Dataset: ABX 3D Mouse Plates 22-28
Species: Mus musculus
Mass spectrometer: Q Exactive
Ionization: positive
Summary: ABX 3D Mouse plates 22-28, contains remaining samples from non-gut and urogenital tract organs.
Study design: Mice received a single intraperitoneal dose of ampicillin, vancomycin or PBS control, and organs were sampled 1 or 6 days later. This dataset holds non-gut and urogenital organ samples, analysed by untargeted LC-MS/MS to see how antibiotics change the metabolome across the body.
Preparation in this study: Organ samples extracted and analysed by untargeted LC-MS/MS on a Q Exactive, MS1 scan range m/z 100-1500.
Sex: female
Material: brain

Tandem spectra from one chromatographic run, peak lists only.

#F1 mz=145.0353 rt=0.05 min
  [62.9294, 5%]
  [84.9599, 10%]
  [97.0078, 5%]
  [104.0087, 5%]
  [121.9663, 26%]
  [122.0193, 100%]

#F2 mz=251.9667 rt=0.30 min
  [84.0447, 6%]
  [120.9662, 17%]
  [126.0220, 5%]
  [136.9312, 38%]
  [136.9401, 9%]
  [149.0140, 8%]
  [154.9417, 80%]
  [162.0218, 8%]
  [165.0101, 15%]
  [172.9524, 100%]
  [178.0405, 5%]
  [182.9905, 6%]
  [190.9627, 15%]
  [206.0490, 7%]
  [210.9859, 7%]
  [229.9281, 6%]
  [234.9083, 9%]

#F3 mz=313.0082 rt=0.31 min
  [74.0064, 6%]
  [97.9914, 8%]
  [98.9752, 9%]
  [109.9913, 9%]
  [136.9312, 8%]
  [154.9419, 29%]
  [170.0118, 43%]
  [172.9525, 40%]
  [186.9678, 6%]
  [188.0230, 100%]
  [189.0258, 7%]
  [190.9632, 7%]
  [192.0322, 26%]
  [197.9515, 59%]
  [206.0338, 26%]
  [214.9620, 7%]
  [215.9628, 12%]
  [222.9839, 52%]
  [270.9541, 12%]
  [288.9627, 6%]
  [295.0191, 25%]
  [303.8102, 5%]

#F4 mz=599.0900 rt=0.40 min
  [216.9783, 67%]
  [335.0061, 100%]
  [336.0064, 5%]
  [467.0489, 13%]

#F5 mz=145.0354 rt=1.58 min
  [84.9599, 13%]
  [97.0078, 7%]
  [121.9662, 19%]
  [122.0193, 100%]

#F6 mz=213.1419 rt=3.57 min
  [88.0756, 2%]
  [129.0479, 28%]
  [131.0270, 9%]
  [145.0429, 38%]
  [147.0217, 3%]
  [179.0999, 7%]
  [195.1313, 23%]
  [197.1102, 10%]
  [213.1418, 100%]

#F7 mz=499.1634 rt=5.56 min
  [56.9652, 6%]
  [98.9753, 49%]
  [116.9858, 23%]
  [124.9910, 48%]
  [143.0017, 100%]
  [161.0122, 33%]
  [185.0126, 45%]
  [233.0482, 10%]
  [251.0588, 11%]
  [259.0645, 14%]
  [277.0732, 13%]
  [453.1609, 12%]
  [471.1707, 27%]
  [499.1646, 39%]

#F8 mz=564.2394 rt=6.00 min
  [136.9316, 9%]
  [154.9421, 12%]
  [172.9527, 8%]
  [192.9577, 4%]
  [210.9687, 23%]
  [228.9787, 13%]
  [367.1947, 39%]
  [503.1880, 100%]
  [504.1904, 15%]

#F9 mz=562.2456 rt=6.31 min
  [51.0723, 4%]
  [120.9025, 5%]
  [154.9414, 9%]
  [158.9109, 4%]
  [172.9526, 10%]
  [184.0736, 5%]
  [185.0814, 4%]
  [210.9682, 18%]
  [228.9786, 7%]
  [457.2017, 19%]
  [475.2132, 100%]

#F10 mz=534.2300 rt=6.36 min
  [62.9116, 6%]
  [65.0625, 5%]
  [111.9059, 6%]
  [195.9460, 9%]
  [208.9309, 7%]
  [213.9561, 100%]
  [226.9407, 20%]
  [269.9835, 37%]
  [471.1610, 11%]
  [473.1728, 39%]
  [491.1859, 26%]

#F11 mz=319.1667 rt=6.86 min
  [57.3912, 4%]
  [98.7968, 4%]
  [106.5522, 4%]
  [113.5632, 4%]
  [260.5034, 4%]
  [260.9743, 4%]
  [315.4057, 5%]
  [319.1668, 100%]

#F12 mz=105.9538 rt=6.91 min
  [60.0449, 6%]
  [64.9277, 100%]
  [88.0759, 4%]
  [97.0078, 5%]

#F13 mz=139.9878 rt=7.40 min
  [57.9352, 19%]
  [74.0967, 4%]
  [98.9613, 10%]
  [116.9719, 100%]
  [139.9878, 5%]

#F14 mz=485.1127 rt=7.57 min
  [98.9608, 8%]
  [203.9299, 7%]
  [344.3810, 8%]
  [485.1138, 100%]

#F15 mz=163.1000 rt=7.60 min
  [71.9405, 8%]
  [72.9374, 30%]
  [90.9478, 11%]
  [112.9668, 14%]
  [113.9637, 100%]
  [121.9569, 7%]
  [131.9743, 28%]
  [140.9726, 5%]
  [163.0977, 27%]

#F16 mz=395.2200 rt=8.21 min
  [116.9720, 34%]
  [116.9844, 24%]
  [131.0002, 22%]
  [143.0003, 13%]
  [145.0158, 19%]
  [158.9951, 45%]
  [167.0367, 14%]
  [170.9950, 27%]
  [173.0108, 62%]
  [174.9900, 65%]
  [177.0057, 35%]
  [181.0525, 22%]
  [185.0106, 23%]
  [187.0263, 24%]
  [189.0056, 69%]
  [191.0212, 15%]
  [199.0262, 16%]
  [203.0213, 16%]
  [209.0835, 16%]
  [313.1667, 51%]
  [331.1779, 100%]
  [349.1886, 37%]

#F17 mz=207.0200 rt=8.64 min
  [115.9641, 100%]
  [133.9746, 24%]
  [156.9910, 4%]
  [165.9908, 7%]
  [184.0016, 11%]

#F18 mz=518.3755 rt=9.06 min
  [104.9357, 6%]
  [118.9771, 6%]
  [249.0666, 11%]
  [258.8475, 6%]
  [305.1304, 41%]
  [344.2791, 6%]
  [361.1927, 100%]
  [362.1958, 9%]
  [417.2541, 62%]
  [473.3181, 41%]

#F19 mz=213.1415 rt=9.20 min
  [59.0074, 4%]
  [78.9346, 5%]
  [88.0756, 6%]
  [121.9567, 7%]
  [129.0478, 21%]
  [131.9296, 22%]
  [145.0427, 26%]
  [149.9402, 24%]
  [195.1292, 14%]
  [197.1102, 7%]
  [213.1419, 100%]

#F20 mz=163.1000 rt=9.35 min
  [72.9374, 22%]
  [82.0291, 3%]
  [90.9477, 4%]
  [105.0336, 9%]
  [113.9638, 64%]
  [122.0712, 15%]
  [123.0789, 3%]
  [131.9744, 12%]
  [154.9899, 3%]
  [163.0981, 100%]

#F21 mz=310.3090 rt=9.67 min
  [85.0966, 4%]
  [142.9548, 8%]
  [153.0800, 4%]
  [160.9656, 8%]
  [183.9284, 4%]
  [246.9769, 46%]
  [264.9886, 23%]
  [310.3094, 100%]

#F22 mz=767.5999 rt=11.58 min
  [56.9974, 5%]
  [57.0555, 5%]
  [63.9820, 6%]
  [252.2672, 10%]
  [264.2684, 100%]
  [265.2725, 31%]
  [451.2862, 7%]
  [522.3888, 7%]
  [767.5923, 14%]

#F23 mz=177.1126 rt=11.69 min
  [89.0599, 79%]
  [109.0758, 10%]
  [134.0712, 7%]
  [136.0871, 15%]
  [177.1140, 100%]

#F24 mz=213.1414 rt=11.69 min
  [52.9063, 5%]
  [68.9507, 5%]
  [93.8695, 5%]
  [117.8722, 5%]
  [119.0993, 5%]
  [121.9565, 7%]
  [129.0479, 21%]
  [145.0430, 42%]
  [179.1004, 7%]
  [192.0206, 6%]
  [195.1310, 33%]
  [197.1103, 7%]
  [208.1800, 6%]
  [213.1420, 100%]
